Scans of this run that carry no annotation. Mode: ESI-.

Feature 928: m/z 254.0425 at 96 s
dominant (> 50 %): 61.993,236.082
major (20–50 %): 59.014,116.048,122.054,172.139,209.050,226.086

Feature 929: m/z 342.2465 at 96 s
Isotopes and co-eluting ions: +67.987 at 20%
dominant (> 50 %): 134.043
major (20–50 %): 44.998,59.012,61.991,75.010,92.930,115.036,116.926,140.991,147.082,270.062,280.266

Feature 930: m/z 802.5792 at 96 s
dominant (> 50 %): 728.547
major (20–50 %): 327.225
minor (5–20 %): 281.236,375.029,492.323,729.556,742.524,744.544,745.541,750.537,752.525

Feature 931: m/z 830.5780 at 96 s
dominant (> 50 %): 756.550
major (20–50 %): 728.524,728.573,802.513
minor (5–20 %): 115.038,141.016,267.229,281.236,328.245,517.955,693.846,720.513,756.616,802.572

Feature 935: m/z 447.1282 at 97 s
dominant (> 50 %): 169.096,287.144
major (20–50 %): 61.992,80.919,92.925,114.038,115.035,129.059,134.043,157.077,167.016,174.062,255.228,279.223

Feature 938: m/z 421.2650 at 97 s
dominant (> 50 %): 61.991,108.044,110.984,122.064,167.014,253.216,253.254
major (20–50 %): 59.017,78.958,107.033,115.039,146.965,150.055,351.267

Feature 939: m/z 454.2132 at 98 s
dominant (> 50 %): 134.048,157.125,353.042
major (20–50 %): 157.088
minor (5–20 %): 61.990,115.039,119.946,253.249,353.018,354.046,391.002,421.277

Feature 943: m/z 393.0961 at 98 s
dominant (> 50 %): 59.017,241.074,283.087
major (20–50 %): 115.041,192.045,255.086
minor (5–20 %): 61.990,110.982,129.049,129.060,134.042,135.050,146.965,154.948

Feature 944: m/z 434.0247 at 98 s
dominant (> 50 %): 110.985,134.043,375.029,376.031
major (20–50 %): 61.986,119.949,154.952,167.007,172.955,377.048
minor (5–20 %): 78.954,92.927,121.946,137.024

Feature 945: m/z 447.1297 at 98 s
dominant (> 50 %): 447.131
minor (5–20 %): 94.926,96.955,114.041,119.940,129.051,134.045,149.057,150.033,150.054,279.230,287.134,353.042,434.264

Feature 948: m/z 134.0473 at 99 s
dominant (> 50 %): 107.035
major (20–50 %): 92.023,134.048
minor (5–20 %): 65.015

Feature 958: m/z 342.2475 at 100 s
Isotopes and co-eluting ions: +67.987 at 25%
dominant (> 50 %): 44.998,92.931,122.064,134.046
major (20–50 %): 61.988,107.040,108.041,121.057,138.052,150.054
minor (5–20 %): 59.009,79.956,83.048,92.923

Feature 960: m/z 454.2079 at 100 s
dominant (> 50 %): 134.045,157.125
minor (5–20 %): 115.041,157.084,353.050,356.045

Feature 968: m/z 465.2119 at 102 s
dominant (> 50 %): 407.247
major (20–50 %): 129.055,167.007,168.065
minor (5–20 %): 59.010,61.987,78.958,96.956,100.933,115.041,119.945,187.010,283.254,391.002

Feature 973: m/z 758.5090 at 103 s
dominant (> 50 %): 281.248,746.512,758.507
major (20–50 %): 327.230,477.260,746.562,747.518
minor (5–20 %): 253.220,255.234,295.265,685.506,685.521,698.536,746.592

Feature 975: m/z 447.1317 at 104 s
dominant (> 50 %): 447.133
major (20–50 %): 287.141
minor (5–20 %): 169.100,174.056,279.231
trace (≤ 5 %): 59.015,94.925,114.040,134.046,157.074,157.084,254.220,255.122,281.049

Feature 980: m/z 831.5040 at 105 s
dominant (> 50 %): 757.563
major (20–50 %): 61.990,129.055,281.255,282.255,283.259,687.509,687.538,746.489,746.523,749.513,749.532,756.546,756.573

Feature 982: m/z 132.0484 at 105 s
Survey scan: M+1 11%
dominant (> 50 %): 41.999

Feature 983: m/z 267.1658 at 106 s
dominant (> 50 %): 115.042,129.055,171.142
major (20–50 %): 61.992,89.027,92.925,96.959,98.960,118.047,137.020,151.041,185.160
minor (5–20 %): 41.999,59.013

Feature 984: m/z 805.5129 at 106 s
dominant (> 50 %): 731.523
major (20–50 %): 723.511,731.610,745.541,747.518
minor (5–20 %): 61.992,98.958,115.038,129.051,171.132,255.241,730.543,730.592,755.565

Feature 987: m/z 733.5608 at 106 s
dominant (> 50 %): 659.515
major (20–50 %): 660.526,715.494,733.558
minor (5–20 %): 255.232,256.241,281.245,281.262,451.246,660.396,660.479,660.512
trace (≤ 5 %): 78.956,119.943

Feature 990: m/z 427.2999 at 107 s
dominant (> 50 %): 349.331,393.317
major (20–50 %): 61.986,74.030,111.059,117.958,129.060,353.052,381.299,381.321,391.005,391.016,393.300
minor (5–20 %): 90.936

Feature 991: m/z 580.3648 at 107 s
dominant (> 50 %): 281.252,506.323
major (20–50 %): 506.342
minor (5–20 %): 201.108,242.069,270.073,281.229,282.247,321.322,327.228,349.329,353.042,355.250,375.015

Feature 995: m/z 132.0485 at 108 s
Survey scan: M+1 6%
dominant (> 50 %): 60.975

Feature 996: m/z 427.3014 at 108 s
dominant (> 50 %): 61.989,349.323
major (20–50 %): 393.311
minor (5–20 %): 59.018,121.029,264.148,280.303,350.333,353.042,381.305,381.321,391.002,394.307,427.305

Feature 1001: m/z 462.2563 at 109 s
dominant (> 50 %): 196.037,269.249,281.240
major (20–50 %): 59.011,61.987,78.958,111.019,119.952,129.057,134.046,152.997,165.060,172.073,401.240

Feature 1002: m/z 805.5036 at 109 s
dominant (> 50 %): 731.556,805.507
minor (5–20 %): 61.988,255.231,281.247,282.240,327.235,687.537,723.528,730.534,730.564,744.550,745.559,755.579

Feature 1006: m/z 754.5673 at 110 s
dominant (> 50 %): 281.245
major (20–50 %): 279.229,305.247,490.323,702.540,704.523,704.556
minor (5–20 %): 78.960,146.966,152.995,253.217,291.227,303.232,304.226

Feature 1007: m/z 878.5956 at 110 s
dominant (> 50 %): 146.969,742.508,742.542,754.537,804.571,878.603
major (20–50 %): 92.931,119.944,121.029,742.558,754.490,754.552,754.568
minor (5–20 %): 61.989

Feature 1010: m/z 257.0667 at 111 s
dominant (> 50 %): 42.000,61.989
major (20–50 %): 59.012,71.011,83.046,121.029,156.947,157.126,176.068,202.833,211.168,214.067,238.946

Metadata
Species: Homo sapiens
MS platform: ABI Sciex 6600 TripleTOF
Strain: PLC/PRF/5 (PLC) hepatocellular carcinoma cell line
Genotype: wild type
Material: Cultured cells
Sample: chromatography: HILIC; ACQUITY UPLC BEH Amide (100 x 2.1mm,1.7um)
Study: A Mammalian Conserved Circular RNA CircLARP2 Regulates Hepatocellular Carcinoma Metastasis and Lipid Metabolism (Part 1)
